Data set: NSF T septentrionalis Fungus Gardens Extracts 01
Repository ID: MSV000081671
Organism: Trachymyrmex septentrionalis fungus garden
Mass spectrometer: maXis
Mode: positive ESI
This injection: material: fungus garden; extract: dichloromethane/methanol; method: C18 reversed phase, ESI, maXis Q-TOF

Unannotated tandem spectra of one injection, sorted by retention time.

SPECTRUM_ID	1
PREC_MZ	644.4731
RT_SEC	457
236.1465: 90, 237.1479: 17,
286.1729: 14, 295.0395: 16,
323.2020: 13, 352.9595: 14,
359.1947: 17, 370.2160: 14,
388.2298: 40, 389.2361: 19,
393.1408: 14, 406.2471: 138,
407.2460: 85, 408.2480: 16,
409.2410: 14, 428.7476: 16,
456.3706: 108, 457.3728: 13,
461.1435: 16, 467.2508: 13,
474.3773: 354, 475.3898: 77,
501.2797: 16, 587.3295: 15,
626.4596: 69, 627.4827: 29,
642.4152: 18, 644.4713: 999

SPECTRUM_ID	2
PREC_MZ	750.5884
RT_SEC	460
184.0713: 37, 260.2165: 40,
262.1746: 42, 335.1562: 35,
366.1452: 35, 371.2377: 32,
377.2717: 42, 402.3554: 31,
419.2355: 38, 429.2480: 41,
465.2848: 34, 470.1655: 36,
474.3752: 255, 475.3778: 101,
496.3767: 77, 498.3644: 53,
512.3583: 72, 683.1210: 34,
704.5209: 31, 711.9625: 37,
722.1191: 36, 734.5979: 698,
735.3328: 42, 735.5953: 343,
736.5912: 48, 736.6539: 50,
747.4008: 32, 750.5858: 999

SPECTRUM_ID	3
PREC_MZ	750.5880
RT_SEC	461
204.0905: 29, 209.1095: 22,
236.1510: 59, 245.1174: 34,
338.1020: 22, 354.2069: 27,
392.2153: 25, 403.6841: 33,
435.1094: 22, 474.3765: 222,
475.3763: 44, 482.2354: 24,
492.0566: 40, 495.3562: 66,
496.3618: 62, 498.3652: 23,
498.4015: 27, 507.2784: 28,
512.3538: 32, 512.3737: 32,
579.2276: 29, 678.4070: 23,
712.9783: 25, 734.5919: 487,
735.6022: 238, 736.6125: 70,
747.6021: 26, 750.5891: 999

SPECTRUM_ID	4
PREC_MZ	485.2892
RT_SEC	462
189.1108: 867, 201.1245: 595,
209.1122: 834, 236.1326: 503,
255.1747: 305, 272.9261: 405,
308.7614: 248, 314.2321: 917,
344.2254: 421, 350.1401: 578,
351.2071: 339, 375.2166: 479,
375.8329: 330, 377.1569: 421,
383.1033: 776, 400.1858: 545,
436.0466: 999, 464.2978: 322,
467.3385: 495, 482.2325: 537,
482.3355: 421, 483.3026: 462

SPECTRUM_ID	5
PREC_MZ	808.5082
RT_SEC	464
184.0748: 493, 203.1670: 113,
256.9534: 112, 274.9787: 138,
310.2065: 193, 326.2112: 149,
395.2647: 999, 396.2678: 317,
411.2505: 127, 467.2856: 608,
468.2862: 179, 508.3001: 113,
566.3450: 193, 567.3565: 114,
607.3751: 245, 651.4034: 505,
652.4171: 195, 661.1368: 114,
706.4437: 294, 707.4676: 116,
708.4513: 169, 736.4592: 491,
737.4494: 204, 751.3828: 110,
774.5898: 127, 806.4351: 510,
806.5612: 224, 808.5071: 298

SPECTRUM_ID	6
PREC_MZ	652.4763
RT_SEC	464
173.0757: 60, 201.1277: 49,
236.1431: 49, 269.0285: 55,
303.1111: 58, 317.1764: 94,
331.2075: 59, 334.1364: 66,
339.2112: 57, 348.1955: 75,
375.1373: 115, 390.2488: 423,
391.2612: 127, 407.0661: 47,
427.3407: 80, 455.2427: 54,
498.3778: 189, 499.3884: 105,
504.4220: 67, 507.2603: 52,
523.0956: 49, 539.1630: 77,
566.2602: 49, 595.2213: 203,
596.2413: 53, 626.3718: 53,
629.9451: 61, 652.4778: 999

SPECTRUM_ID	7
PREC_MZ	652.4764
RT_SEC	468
234.0797: 81, 235.1239: 80,
236.1477: 484, 240.1140: 79,
268.1959: 124, 268.8137: 69,
279.1827: 82, 311.2641: 123,
313.2702: 87, 338.1214: 99,
339.2844: 142, 359.0408: 123,
361.0209: 72, 373.2799: 71,
387.2637: 98, 390.2470: 353,
391.2551: 92, 392.2540: 78,
468.1145: 93, 498.3792: 540,
499.4277: 88, 503.2280: 73,
521.3896: 84, 535.4066: 131,
549.3131: 92, 629.4279: 71,
650.3268: 70, 652.4786: 999

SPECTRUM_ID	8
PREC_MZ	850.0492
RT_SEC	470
184.0735: 125, 299.2602: 39,
435.3094: 30, 448.2238: 31,
467.2876: 70, 566.3535: 46,
571.4634: 31, 575.5035: 292,
576.5128: 119, 587.4951: 40,
651.4112: 105, 652.4156: 62,
734.6020: 43, 750.4772: 54,
751.4709: 35, 778.5325: 32,
807.9962: 999, 809.0023: 187,
809.9981: 35, 845.9871: 93,
846.4913: 55, 846.5803: 95,
847.5020: 46, 847.5972: 94,
848.4762: 36, 850.0519: 67

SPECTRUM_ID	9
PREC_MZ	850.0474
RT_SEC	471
184.0732: 130, 184.1313: 50,
257.2245: 64, 385.9569: 51,
411.2607: 45, 417.0351: 46,
467.2872: 84, 498.3013: 56,
574.4902: 57, 575.5023: 365,
576.5043: 127, 577.5100: 115,
592.4999: 47, 626.2185: 49,
651.4178: 45, 655.5974: 50,
661.9009: 51, 722.7101: 57,
750.4803: 63, 808.0000: 999,
809.0093: 190, 809.9916: 48,
811.5613: 48, 846.4534: 64,
846.4901: 85, 846.5823: 70,
847.5676: 120, 850.0404: 77

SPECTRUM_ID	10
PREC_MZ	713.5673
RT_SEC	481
184.0768: 58, 193.1562: 30,
257.1352: 29, 261.2337: 44,
269.1838: 29, 293.0803: 37,
313.1920: 31, 363.2289: 31,
371.2357: 40, 377.2214: 30,
430.2770: 28, 451.3211: 32,
455.2473: 29, 458.1506: 29,
474.3752: 47, 481.3607: 30,
523.5050: 35, 575.5012: 262,
576.5022: 36, 577.5213: 34,
587.3403: 29, 599.5005: 72,
600.5085: 30, 604.3255: 31,
652.3948: 29, 710.5836: 142,
711.5901: 126, 713.5682: 999

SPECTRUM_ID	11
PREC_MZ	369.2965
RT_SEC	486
199.9554: 40, 237.1523: 126,
247.0018: 115, 284.2965: 50,
285.3011: 92, 307.1994: 122,
309.0755: 91, 367.4088: 78,
369.2978: 999

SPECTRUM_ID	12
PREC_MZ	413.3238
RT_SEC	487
201.1619: 97, 207.1527: 80,
213.1056: 109, 217.1020: 100,
228.1514: 135, 231.1611: 110,
255.2152: 106, 279.9597: 131,
281.1943: 114, 293.1871: 77,
296.2426: 43, 314.2555: 178,
319.2085: 140, 320.1983: 85,
327.0674: 68, 337.2024: 196,
354.2133: 155, 355.2059: 88,
367.2290: 112, 375.3083: 73,
379.2158: 91, 395.3257: 92,
410.3475: 92, 411.3727: 91,
413.3245: 999
